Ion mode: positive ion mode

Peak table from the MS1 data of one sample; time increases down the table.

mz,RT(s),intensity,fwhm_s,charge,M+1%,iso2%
191.179,592,1.4e1,11,-,-,-
306.895,592,8.1e0,9,-,-,-
100.285,592,4.1e0,11,-,-,-
183.081,593,5.1e0,14,-,-,-
377.854,593,3.0e0,8,-,-,-
112.958,594,2.2e1,31,-,-,-
297.871,594,5.1e0,5,-,-,-
185.998,595,1.2e1,15,-,-,-
156.991,595,9.1e0,13,-,-,-
241.887,596,1.4e1,10,-,-,-
158.000,596,1.3e1,5,-,-,-
171.150,596,6.1e0,13,-,-,-
250.859,597,1.5e1,10,-,-,-
109.966,597,1.2e1,9,-,-,-
291.892,598,1.1e1,11,-,-,-
147.958,598,6.0e0,7,-,-,-
114.972,599,1.4e1,13,-,-,-
111.969,599,1.0e1,10,-,-,-
300.867,599,6.1e0,11,-,-,-
185.924,600,1.5e1,6,-,-,-
252.858,600,1.3e1,8,-,-,-
121.098,601,4.1e0,6,-,-,-
266.896,602,8.1e0,11,-,-,-
202.427,603,4.6e0,23,-,-,-
135.970,604,1.9e1,9,-,-,-
103.964,604,6.1e0,5,-,-,-
181.925,605,1.8e1,27,-,-,-
187.992,605,6.1e0,11,-,-,-
121.957,606,4.1e0,10,-,-,-
114.961,607,2.2e1,8,-,-,-
191.180,608,2.7e1,7,-,-,-
110.977,608,1.0e1,7,-,-,-
112.515,608,9.1e0,9,-,-,-
332.290,608,6.1e0,12,-,-,-
174.953,608,6.1e0,7,-,-,-
182.964,609,2.1e1,5,-,-,-
130.969,609,1.1e1,16,-,-,-
346.300,610,9.1e0,11,-,-,-
154.967,611,2.6e1,60,-,-,-
153.960,611,2.3e1,17,-,-,-
185.926,611,2.1e1,16,-,-,-
158.000,611,1.3e1,12,-,-,-
113.014,611,8.1e0,10,-,-,-
118.961,611,8.1e0,18,-,-,-
184.928,612,1.6e1,11,-,-,-
126.970,612,7.1e0,6,-,-,-
153.130,613,1.4e1,16,-,-,-
211.428,613,6.1e0,7,-,-,-
111.971,613,5.1e0,6,-,-,-
135.118,614,2.5e1,12,-,-,-
297.084,614,1.9e1,10,-,-,-
250.858,614,1.1e1,12,-,-,-
259.849,614,7.1e0,6,-,-,-
178.995,614,7.1e0,10,-,-,-
241.885,616,1.7e1,14,-,-,-
112.968,616,1.2e1,10,-,-,-
306.890,616,1.0e1,8,-,-,-
151.971,616,4.1e0,10,-,-,-
142.988,617,2.2e1,10,-,-,-
125.968,617,1.7e1,9,-,-,-
161.966,617,6.1e0,6,-,-,-
245.879,618,1.8e1,34,-,-,-
297.090,619,1.4e1,8,-,-,-
114.967,620,1.6e1,11,-,-,-
211.432,620,9.1e0,19,-,-,-
100.269,620,6.9e0,6,-,-,-
100.460,620,6.1e0,9,-,-,-
100.245,620,5.1e0,5,-,-,-
128.028,620,5.1e0,12,-,-,-
101.070,621,1.8e1,14,-,-,-
149.934,621,1.2e1,15,-,-,-
241.880,622,1.3e1,9,-,-,-
186.922,622,7.9e0,6,-,-,-
165.989,622,6.1e0,6,-,-,-
368.294,623,2.1e1,5,-,-,-
125.964,623,2.1e1,7,-,-,-
128.953,623,1.8e1,28,-,-,-
184.924,623,1.3e1,16,-,-,-
286.903,624,5.1e0,11,-,-,-
250.865,625,1.6e1,11,-,-,-
306.894,625,7.1e0,4,-,-,-
116.967,626,1.6e1,11,-,-,-
103.962,626,7.1e0,14,-,-,-
102.011,627,5.1e0,9,-,-,-
112.958,628,1.4e1,12,-,-,-
183.925,628,1.1e1,5,-,-,-
369.301,628,9.1e0,9,-,-,-
108.905,628,3.0e0,6,-,-,-
213.148,630,2.5e1,10,-,-,-
244.886,630,1.2e1,6,-,-,-
189.923,630,8.1e0,17,-,-,-
258.907,630,6.1e0,6,-,-,-
119.959,631,1.8e1,18,-,-,-
128.949,631,1.5e1,13,-,-,-
178.992,631,1.1e1,7,-,-,-
161.968,632,1.0e1,9,-,-,-
243.887,633,2.7e1,6,-,-,-
187.925,633,2.5e1,11,-,-,-
116.975,633,9.5e0,5,-,-,-
146.960,633,5.7e0,10,-,-,-
153.960,634,1.5e1,17,-,-,-
391.284,634,1.4e1,7,-,-,-
100.428,634,6.1e0,8,-,-,-
182.965,635,2.0e1,13,-,-,-
130.969,635,7.1e0,17,-,-,-
114.074,635,5.1e0,11,-,-,-
182.962,636,2.6e1,15,-,-,-
125.964,636,2.2e1,10,-,-,-
141.987,636,1.8e1,8,-,-,-
113.016,637,1.1e1,5,-,-,-
112.514,637,6.1e0,8,-,-,-
114.954,638,1.2e1,5,-,-,-
124.963,638,9.1e0,20,-,-,-
236.941,638,7.1e0,11,-,-,-
174.952,638,6.1e0,6,-,-,-
109.967,639,1.1e1,22,-,-,-
153.130,639,8.1e0,7,-,-,-
111.519,640,1.5e1,7,-,-,-
223.065,640,9.1e0,18,-,-,-
245.877,641,1.7e1,9,-,-,-
159.968,641,1.2e1,11,-,-,-
102.505,642,9.9e0,9,-,-,-
128.028,643,1.3e1,6,-,-,-
118.966,643,1.0e1,7,-,-,-
313.898,643,7.3e0,9,-,-,-
109.514,643,6.1e0,8,-,-,-
101.933,643,4.1e0,6,-,-,-
106.515,644,5.1e0,8,-,-,-
108.962,645,1.4e1,13,-,-,-
286.898,645,9.1e0,7,-,-,-
281.048,646,1.2e1,9,-,-,-
100.660,647,6.8e0,7,-,-,-
391.293,648,1.7e1,7,-,-,-
313.912,649,1.1e1,5,-,-,-
161.967,649,9.1e0,22,-,-,-
111.970,650,1.0e1,30,-,-,-
183.925,650,1.0e1,7,-,-,-
114.962,651,1.5e1,11,-,-,-
306.886,651,1.2e1,11,-,-,-
157.999,651,8.1e0,14,-,-,-
144.981,651,7.1e0,9,-,-,-
155.972,651,6.1e0,12,-,-,-
291.886,652,1.4e1,11,-,-,-
100.719,652,4.1e0,7,-,-,-
108.905,652,4.1e0,8,-,-,-
142.991,653,2.7e1,15,-,-,-
125.963,653,2.2e1,10,-,-,-
135.970,653,2.1e1,21,-,-,-
108.515,653,1.6e1,20,-,-,-
102.504,653,1.3e1,8,-,-,-
100.960,654,2.4e1,18,-,-,-
103.965,654,9.9e0,10,-,-,-
256.908,654,6.1e0,9,-,-,-
109.511,654,4.1e0,10,-,-,-
100.957,655,1.7e1,7,-,-,-
109.968,655,1.2e1,21,-,-,-
116.965,655,1.2e1,12,-,-,-
178.989,655,9.1e0,11,-,-,-
189.928,656,1.2e1,16,-,-,-
223.992,656,7.1e0,12,-,-,-
144.988,656,5.1e0,12,-,-,-
185.981,657,1.0e1,6,-,-,-
293.886,658,7.1e0,9,-,-,-
286.906,658,6.1e0,7,-,-,-
103.960,660,1.1e1,6,-,-,-
183.922,660,1.0e1,15,-,-,-
100.273,660,3.0e0,10,-,-,-
154.966,661,2.2e1,19,-,-,-
183.967,661,6.1e0,8,-,-,-
142.993,662,1.7e1,15,-,-,-
102.128,662,5.6e0,10,-,-,-
297.874,662,5.1e0,9,-,-,-
144.988,662,5.1e0,12,-,-,-
185.923,663,1.4e1,20,-,-,-
156.991,663,1.1e1,6,-,-,-
187.924,664,2.8e1,22,-,-,-
184.929,664,1.2e1,18,-,-,-
124.961,664,1.1e1,5,-,-,-
130.965,664,1.0e1,10,-,-,-
126.968,664,5.1e0,8,-,-,-
281.051,665,8.1e0,7,-,-,-
182.965,666,2.4e1,19,-,-,-
250.864,666,1.1e1,7,-,-,-
154.969,667,1.9e1,10,-,-,-
147.932,667,1.1e1,13,-,-,-
186.920,667,1.1e1,14,-,-,-
102.507,668,1.7e1,6,-,-,-
181.930,668,1.4e1,9,-,-,-
113.016,668,9.1e0,8,-,-,-
114.955,669,1.4e1,8,-,-,-
313.906,669,1.0e1,6,-,-,-
128.032,669,1.0e1,11,-,-,-
149.020,669,5.1e0,6,-,-,-
241.886,670,1.9e1,5,-,-,-
245.883,671,1.6e1,6,-,-,-
153.957,671,1.2e1,7,-,-,-
185.927,671,1.1e1,7,-,-,-
153.125,671,9.1e0,6,-,-,-
254.860,671,6.1e0,7,-,-,-
130.971,671,5.1e0,11,-,-,-
